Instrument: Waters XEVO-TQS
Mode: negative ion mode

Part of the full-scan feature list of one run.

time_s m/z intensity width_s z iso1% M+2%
548 256.590 8.4e5 13 - - -
551 196.540 2.1e6 26 - - -
551 210.625 2.0e6 13 - - -
551 232.391 1.9e6 53 - - -
551 235.016 1.5e6 24 - - -
551 288.535 1.4e6 34 - - -
551 115.168 9.8e5 16 - - -
553 310.813 2.2e6 32 - - -
553 292.761 2.1e6 58 - - -
553 288.407 1.7e6 18 - - -
553 196.476 1.6e6 40 - - -
553 288.856 1.5e6 24 - - -
553 155.310 1.4e6 21 - - -
553 286.551 1.4e6 69 - - -
553 174.517 1.4e6 21 - - -
553 292.377 1.3e6 16 - - -
553 196.028 7.6e5 11 - - -
556 95.320 2.2e6 108 - - -
559 208.768 2.2e6 71 - - -
559 208.640 1.8e6 13 - - -
559 208.448 1.6e6 34 - - -
559 232.327 1.1e6 26 - - -
559 265.553 8.1e5 18 - - -
559 256.655 6.6e5 24 - - -
561 117.153 2.0e6 32 - - -
561 194.363 1.4e6 18 - - -
561 116.512 1.4e6 40 - - -
561 309.149 1.0e6 32 - - -
561 284.438 9.3e5 21 - - -
561 198.141 9.0e5 16 - - -
564 498.631 1.2e6 32 - - -
564 60.043 7.9e5 26 - - -
567 451.646 1.8e6 18 - - -
567 117.089 1.5e6 53 - - -
567 310.557 1.1e6 29 - - -
567 120.674 1.0e6 24 - - -
567 61.451 1.0e6 61 - - -
569 631.964 1.0e6 26 - - -
572 286.935 1.7e6 24 - - -
572 179.895 1.6e6 18 - - -
